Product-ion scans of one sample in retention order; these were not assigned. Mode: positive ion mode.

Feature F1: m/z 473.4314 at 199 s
m/e                   Relative intensity
===========================================
59.0626               16.27
88.0759               3.49
88.1124               13.81
102.1275              2.42
249.0213              1.89
301.1392              9.64
307.1440              1.68
353.2356              1.20
353.2513              1.80
413.2635              100.00
414.2632              8.46
415.2708              2.93
420.3894              7.04
438.3550              1.00
455.2942              2.05
455.3785              2.05
473.4289              22.08

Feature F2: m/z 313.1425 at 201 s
m/e                   Relative intensity
===========================================
59.0622               1.05
65.0417               1.84
88.1126               2.14
91.0555               79.88
100.1156              2.28
121.0269              1.00
121.0316              3.26
128.0436              1.03
149.0233              100.00
149.0659              1.11
159.1016              1.15
205.0856              32.13
212.1037              2.22
212.1363              1.99
214.1166              1.00
214.1362              1.34
214.1589              1.34
239.0637              1.06
254.1440              1.45
255.1389              1.46
271.1610              2.51
295.2350              1.18
313.1468              52.00

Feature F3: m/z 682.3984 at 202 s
m/e                   Relative intensity
===========================================
59.0630               7.28
119.0860              1.90
353.1871              5.92
531.2760              3.65
581.2798              12.33
637.3358              100.00
665.3412              8.85

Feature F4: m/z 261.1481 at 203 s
m/e                   Relative intensity
===========================================
54.9883               1.50
98.9751               100.00
99.9798               21.88
139.9993              38.17
141.0076              34.72
141.0400              14.03
158.9954              5.09
159.0033              10.17
159.0323              23.97
160.0024              7.65
160.0327              14.76
160.0403              5.10
174.1050              5.32
178.0623              10.76
201.0304              22.86
201.0653              31.05
201.0955              20.02
226.1994              22.74

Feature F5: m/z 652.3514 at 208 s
m/e                   Relative intensity
===========================================
88.0771               1.01
88.1126               18.40
261.1072              0.85
262.1060              0.51
262.1505              0.68
321.0284              0.75
367.2502              0.60
413.2738              1.28
589.3624              0.51
592.3575              1.02
592.3892              0.76
608.2027              1.03
635.2737              0.53
635.3307              1.06
635.3911              2.64
635.4908              0.53
652.3527              100.00

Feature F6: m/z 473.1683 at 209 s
m/e                   Relative intensity
===========================================
59.0627               15.06
102.1290              3.01
165.1292              1.64
175.0659              4.51
233.0982              1.95
348.8929              2.39
350.9668              1.60
413.2648              100.00
414.2674              7.80
415.2699              3.76
455.3820              1.82

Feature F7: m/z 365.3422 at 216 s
m/e                   Relative intensity
===========================================
67.0562               12.82
67.0639               8.55
81.0720               11.28
84.0787               1.91
84.0865               7.66
109.1004              100.00
127.0849              11.77
180.0735              5.60
196.0466              2.92
196.1043              11.70
221.1406              9.32
239.1486              9.68
239.2370              22.60
244.9775              6.54
254.1488              3.33
263.1543              6.77
264.1297              28.85
264.1502              37.33
264.2085              13.57
281.1902              50.76
282.1421              45.59
306.1985              10.96
306.2183              3.65
307.1810              18.29
323.1735              18.77
330.2502              18.97
347.2796              7.78

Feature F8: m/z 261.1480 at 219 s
m/e                   Relative intensity
===========================================
54.9864               4.13
57.0726               2.71
59.0641               3.98
71.9562               4.61
82.9958               6.16
98.9762               100.00
99.9788               27.58
101.0099              2.13
135.0879              1.23
140.0028              29.66
141.0044              20.15
141.0434              13.71
142.0807              2.53
149.0232              7.93
156.1015              1.33
158.0118              3.34
158.9944              15.89
159.0319              25.58
159.9992              16.11
160.0167              3.52
160.0368              22.82
174.1004              2.10
176.1147              2.82
177.0665              3.71
178.0558              2.12
200.0252              4.50
200.0541              7.50
200.9740              1.32
201.0295              3.76
201.0634              29.35
201.0860              3.95
201.1021              6.02
219.0576              2.36
243.1677              1.65
244.1426              2.49
244.1591              4.14

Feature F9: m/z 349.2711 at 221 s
m/e                   Relative intensity
===========================================
84.0821               1.15
88.1148               0.79
112.0744              0.89
149.0207              1.02
155.1217              1.56
181.0688              1.13
222.9748              0.94
244.9313              0.65
265.1628              1.02
307.1723              2.20
331.9478              0.76
349.2712              100.00

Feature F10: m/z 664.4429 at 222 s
m/e                   Relative intensity
===========================================
88.1125               1.40
161.1328              26.20
184.0759              1.12
201.1276              3.80
203.1395              1.91
207.1431              1.52
215.1411              1.14
229.1238              3.24
239.1381              1.84
247.2389              1.78
255.1407              2.29
265.2515              5.06
267.1377              1.40
273.1488              1.61
283.1279              4.43
283.2648              1.46
285.1540              2.56
301.1437              10.39
311.1318              1.37
319.1536              2.29
329.1354              4.91
347.1484              14.51
349.2780              1.80
361.2762              1.52
365.1580              2.02
377.2590              1.14
387.2498              1.69
405.2665              5.14
413.2625              1.10
423.2697              3.12
435.3532              1.47
441.2705              1.19
453.3711              3.46
604.4234              2.60
629.4041              72.95
664.4376              100.00

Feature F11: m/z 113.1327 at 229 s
m/e                   Relative intensity
===========================================
69.0317               28.40
95.0595               100.00

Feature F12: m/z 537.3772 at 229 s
m/e                   Relative intensity
===========================================
69.0323               1.03
69.0409               1.64
71.0893               2.82
81.0351               3.34
83.0535               2.54
83.0865               1.69
85.1088               1.03
87.0425               1.38
88.1106               6.16
100.1118              2.97
111.0498              3.39
129.0529              10.33
135.0747              3.02
147.0647              10.65
161.1335              1.88
165.1599              1.43
239.2330              8.23
239.2446              2.87
281.0487              2.49
282.0493              3.12
385.2589              1.46
385.2916              96.14
403.3065              100.00
436.1773              3.10
442.1312              1.56
475.0865              1.62
492.2994              2.47
502.4205              1.66
519.3593              3.67
519.3693              4.23
520.1438              11.00
537.3751              87.89

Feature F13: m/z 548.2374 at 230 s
m/e                   Relative intensity
===========================================
73.0472               1.51
88.1148               1.24
100.1147              1.57
117.0362              5.59
119.0845              6.02
133.0143              4.50
133.0616              1.45
159.0805              10.64
165.0873              1.46
173.0925              1.24
175.0602              9.83
175.0796              2.79
191.0537              3.96
207.0370              2.17
217.1243              100.00
249.0718              2.09
266.9986              4.06
279.2297              2.63
291.1441              33.11
317.0997              3.59
355.0693              16.32
365.1625              3.97
397.2013              1.88
413.2632              1.15
414.2752              1.54
489.2440              4.32
489.2629              3.20
495.4138              4.56
495.4348              3.23
513.4319              11.70
513.4598              1.28
531.2100              25.98
531.2709              23.66
531.3370              1.31
531.4370              38.26
548.2429              60.01

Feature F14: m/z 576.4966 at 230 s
m/e                   Relative intensity
===========================================
81.0718               1.48
83.0863               1.09
95.0863               1.76
109.1024              1.21
119.0847              1.72
121.1008              1.01
123.1164              1.43
137.1346              1.69
159.1197              1.04
209.1534              1.12
223.1707              1.37
243.2126              1.22
261.2221              1.19
279.2313              37.30
305.2458              1.31
319.2638              1.56
333.2807              2.32
375.3241              2.02
389.3448              1.27
417.3765              1.02
447.3448              3.48
461.3649              1.28
475.3794              1.15
489.3973              1.34
523.4532              5.18
531.2759              3.05
541.4602              16.82
557.6749              1.26
559.3884              1.63
559.4722              100.00
576.4938              82.32

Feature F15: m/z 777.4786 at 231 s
m/e                   Relative intensity
===========================================
163.1098              4.10
179.1054              10.73
184.0748              0.68
203.1389              0.85
217.1583              6.17
219.1738              48.00
260.1642              1.61
306.1075              2.88
346.1710              2.72
413.2620              1.30
468.2066              3.92
470.2186              1.05
470.2440              1.69
524.2767              22.49
536.2081              2.13
592.2703              8.87
592.3473              1.13
616.1741              0.51
619.3987              0.97
630.3148              4.46
648.3286              41.77
673.3942              1.69
673.4260              1.59
686.3594              1.02
686.3876              5.31
704.3917              18.81
717.3629              1.17
717.3948              0.52
717.4216              1.12
717.4719              0.90
733.3337              0.81
742.4429              8.59
759.4978              1.49
760.4265              0.56
760.4402              0.54
777.4800              100.00

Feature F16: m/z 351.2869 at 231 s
m/e                   Relative intensity
===========================================
74.1026               0.51
84.0809               0.86
98.9746               0.59
127.0808              0.56
143.0887              0.89
154.1006              0.74
155.0798              1.11
166.1064              0.58
172.1163              0.78
180.0747              1.00
193.1596              0.83
196.1475              1.53
197.1321              7.63
208.0742              1.07
208.1379              0.86
209.1260              0.86
209.1699              0.65
210.1365              0.65
222.1181              0.67
239.1523              0.92
247.0455              0.94
250.1577              1.65
267.1490              2.43
268.1230              1.22
268.1442              2.44
268.1597              2.03
268.2077              1.95
309.1177              0.79
309.1855              4.62
333.3047              1.90
334.1633              2.45
334.2975              0.54
351.2870              100.00

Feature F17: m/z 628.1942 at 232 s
m/e                   Relative intensity
===========================================
73.0489               1.82
147.0653              1.14
149.0462              1.43
207.0312              6.05
223.0634              23.89
241.0738              3.28
266.9985              19.04
281.0504              18.47
297.0828              8.03
341.0179              18.05
355.0699              90.09
371.1015              100.00
389.1126              2.28
429.0890              16.06
445.1202              27.56
577.1255              1.07
593.1567              7.97
611.1686              6.09
628.1928              70.51

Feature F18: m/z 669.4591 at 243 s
m/e                   Relative intensity
===========================================
59.0625               7.36
100.1113              1.41
119.0854              3.01
120.0881              1.67
219.1744              100.00
237.1633              1.63
238.1624              1.18
278.9446              1.47
279.0939              12.18
279.1748              1.77
413.2640              7.05
414.2708              1.44
416.2225              1.20
476.3857              1.28
532.2843              1.63
540.3063              4.24
569.3932              1.54
570.3226              1.83
570.3487              1.68
571.3947              1.69
584.4652              1.85
596.3663              30.14
606.4418              5.21
606.4976              1.45
609.3093              1.45
609.3609              5.37
609.4293              1.74
609.4517              1.45
611.3945              2.91
624.4105              1.18
633.3545              1.18
634.4205              1.19
637.4352              2.67
652.3614              4.65
652.3932              1.35
652.4425              1.20

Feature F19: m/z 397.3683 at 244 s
m/e                   Relative intensity
===========================================
59.0622               10.68
88.1137               23.91
95.0906               4.52
100.1133              13.90
102.1309              17.55
109.1020              28.50
155.0323              26.36
173.0390              47.20
183.1160              3.13
273.2517              30.62
285.1656              100.00
296.1969              7.97
310.2106              12.23
337.2351              14.88
337.2524              25.50
339.2941              8.53
352.3605              13.04

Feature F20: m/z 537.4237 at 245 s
m/e                   Relative intensity
===========================================
59.0636               17.65
88.1128               2.67
151.0755              0.64
282.0483              1.74
366.1989              0.99
372.9400              4.00
385.2998              1.53
416.0311              3.17
416.3550              2.11
417.1517              1.06
432.2747              4.31
450.2422              6.59
477.3250              11.32
520.4299              1.18
535.7286              3.59
537.4229              100.00

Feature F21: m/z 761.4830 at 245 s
m/e                   Relative intensity
===========================================
179.1064              4.32
203.1426              1.53
219.1742              85.69
632.3323              1.27
688.3959              3.74
744.4551              10.98
761.4832              100.00

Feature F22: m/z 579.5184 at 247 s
m/e                   Relative intensity
===========================================
245.2257              2.20
263.2343              2.73
279.2354              4.03
280.2328              2.74
281.2457              3.22
293.2487              3.36
297.2493              1.90
308.2679              1.72
321.2421              1.76
366.2759              1.97
391.3499              3.66
392.3466              2.92
403.3546              2.49
405.3773              1.84
417.3701              2.44
418.3776              3.35
419.3437              1.68
419.3880              1.82
420.3511              3.21
433.3833              1.95
435.3597              1.85
449.3669              1.98
450.3644              3.52
462.3495              3.07
464.3882              1.76
479.3786              5.07
480.3790              12.10
510.2223              1.69
515.4869              8.02
525.4684              4.83
526.4666              10.20
528.2187              1.72
543.4764              31.79
544.4811              37.49
561.4883              64.67
562.4898              100.00

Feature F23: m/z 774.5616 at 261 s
m/e                   Relative intensity
===========================================
184.0727              21.47
756.5490              86.72
774.5590              100.00

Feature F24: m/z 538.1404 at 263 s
m/e                   Relative intensity
===========================================
73.0494               1.06
88.1175               1.62
147.0697              1.95
207.0316              45.68
223.0632              97.75
225.0426              1.48
265.0293              3.52
281.0493              100.00
282.0573              2.07
297.0887              11.92
299.0608              13.24
341.0234              2.28
370.9199              1.43
397.3672              1.48
413.2631              2.51
413.9060              1.00
415.0231              1.51
415.0416              3.65
417.9517              1.52
431.0751              2.69
497.1606              1.65
503.0819              1.66
503.1020              1.25
503.1181              9.00
503.3597              3.88
503.4001              1.11
505.1039              1.94
511.1086              2.23
521.1203              43.55
521.2656              2.96
521.4090              2.82
521.4187              1.13
529.3397              1.70

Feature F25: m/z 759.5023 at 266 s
m/e                   Relative intensity
===========================================
161.0945              0.64
177.1269              8.98
184.0739              10.98
185.0741              1.73
203.1424              1.55
219.1732              58.30
324.3321              0.69
369.1868              0.88
574.3090              0.85
655.3824              2.53
686.4199              1.50
696.5382              0.94
699.3547              0.60
699.3909              1.51
742.4760              14.42
759.5048              100.00

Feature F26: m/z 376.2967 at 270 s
m/e                   Relative intensity
===========================================
83.0897               3.52
88.1156               4.84
100.1140              2.58
123.1212              2.86
256.9658              20.36
257.9728              2.07
315.9983              4.58
341.3048              15.48
359.2370              7.33
359.3005              7.33
376.2976              100.00

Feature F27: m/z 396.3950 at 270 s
m/e                   Relative intensity
===========================================
59.0634               94.24
88.1158               2.39
100.1129              1.20
102.1272              2.03
137.0966              2.35
295.1994              2.76
309.1934              1.41
338.3453              4.43
338.3627              2.21
351.3335              3.76
351.3516              3.70
379.1542              2.34
379.3123              3.91
379.3514              7.81
396.3955              100.00

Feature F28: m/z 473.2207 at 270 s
m/e                   Relative intensity
===========================================
57.0726               1.01
117.0105              1.61
147.0205              12.57
147.1175              3.65
159.0211              1.70
165.0302              5.28
210.9924              3.58
229.0025              4.70
305.0328              4.95
361.0958              11.96
387.1481              1.07
413.2659              1.26
417.1589              100.00
473.2220              48.07

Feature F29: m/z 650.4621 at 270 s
m/e                   Relative intensity
===========================================
88.1116               1.92
124.9982              1.31
125.0219              1.58
184.0700              30.20
185.0781              1.44
202.0738              1.96
220.0829              12.25
260.1029              1.14
279.1249              2.35
399.1547              2.82
523.4590              5.37
541.4772              1.64
563.3954              1.67
563.4066              2.51
605.3157              100.00
650.4640              57.03

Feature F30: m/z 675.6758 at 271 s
m/e                   Relative intensity
===========================================
184.0740              100.00
185.0757              28.73
186.0786              18.12
338.3412              46.55
616.1650              6.00

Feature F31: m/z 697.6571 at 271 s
m/e                   Relative intensity
===========================================
100.1119              4.05
184.0730              79.71
269.1366              26.59
360.3233              100.00
514.4504              59.74
581.2430              19.53
582.5283              29.33
582.5522              29.33
582.5692              39.11
612.4753              10.03
637.4568              20.46
638.4835              20.47
680.3889              10.56

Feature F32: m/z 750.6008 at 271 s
m/e                   Relative intensity
===========================================
88.1136               1.86
129.1010              1.50
146.1521              2.00
184.0721              9.39
413.2663              100.00
690.3949              2.61
733.4088              1.79

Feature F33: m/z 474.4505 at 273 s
m/e                   Relative intensity
===========================================
117.0101              1.56
147.0207              9.41
147.1169              2.36
148.0239              3.12
148.1205              2.06
159.0202              1.16
165.0312              3.79
166.0342              1.14
210.9922              2.87
229.0024              3.66
305.0336              2.89
306.0373              2.74
361.0962              5.02
362.1002              8.64
362.1939              1.01
388.1505              1.05
411.3813              1.06
417.1587              23.35
418.1617              100.00

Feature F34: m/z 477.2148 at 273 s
m/e                   Relative intensity
===========================================
57.0732               1.95
147.0202              1.38
147.1168              2.00
159.0813              3.69
193.0414              3.06
197.1320              1.23
205.0415              2.47
213.1636              4.40
215.1435              12.09
223.0520              18.62
241.0610              1.93
243.1737              5.00
271.2060              22.14
277.1350              1.10
279.1146              33.98
281.1300              1.80
287.0214              1.23
297.1248              1.89
305.0330              19.24
335.1770              63.43
343.0853              1.47
361.0964              45.17
417.1588              100.00
477.2173              8.22

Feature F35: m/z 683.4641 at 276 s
m/e                   Relative intensity
===========================================
59.0635               2.76
223.0509              1.26
271.2075              1.41
272.2069              1.31
279.1102              1.39
280.1167              1.64
335.1747              2.54
336.1828              2.17
337.1750              1.59
454.1192              2.49
455.1220              2.81
500.4377              3.12
509.1862              3.54
510.1837              11.63
511.1889              16.43
565.2430              1.93
566.2458              5.47
567.2509              13.46
621.3058              3.00
621.3361              1.57
622.3148              14.69
623.3140              100.00
624.4144              1.60
624.4431              2.42
643.2975              1.05
683.4585              73.54

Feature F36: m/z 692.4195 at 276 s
m/e                   Relative intensity
===========================================
88.1120               3.68
123.9383              0.93
595.2330              5.87
605.3101              4.61
675.5341              2.16
692.4155              100.00

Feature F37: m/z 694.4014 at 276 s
m/e                   Relative intensity
===========================================
74.0980               10.03
579.5283              10.86
621.3033              2.88
692.1752              0.66
694.3952              100.00

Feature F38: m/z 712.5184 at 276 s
m/e                   Relative intensity
===========================================
74.0614               0.79
88.1131               18.87
89.1164               6.60
90.1162               0.87
92.0725               1.32
184.0788              2.48
367.2129              1.75
609.3033              2.26
621.3033              9.80
621.3426              1.71
627.4291              3.15
639.3700              1.16
643.2761              2.03
643.3178              0.87
644.3044              1.16
694.3398              8.86
694.3676              14.06
712.5087              100.00

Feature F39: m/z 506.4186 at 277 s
m/e                   Relative intensity
===========================================
88.0724               3.18
88.0811               1.91
88.1131               82.91
116.1466              2.19
165.0930              0.87
227.1963              4.09
377.0835              11.42
377.1868              23.28
433.1511              13.65
433.2483              22.60
471.2188              7.36
471.4072              1.47
488.4636              3.00
489.2219              6.00
489.3092              33.52
506.4171              100.00

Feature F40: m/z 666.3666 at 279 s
m/e                   Relative intensity
===========================================
223.0514              1.57
271.2048              1.46
279.1143              2.09
335.1771              2.69
433.1526              2.97
453.1230              3.26
509.1847              13.07
565.2485              9.97
621.3090              100.00
666.3663              72.36

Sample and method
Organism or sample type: Homo sapiens
Clinical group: healthy control
Method: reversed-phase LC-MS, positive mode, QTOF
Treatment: rest
Material: plasma
Dataset: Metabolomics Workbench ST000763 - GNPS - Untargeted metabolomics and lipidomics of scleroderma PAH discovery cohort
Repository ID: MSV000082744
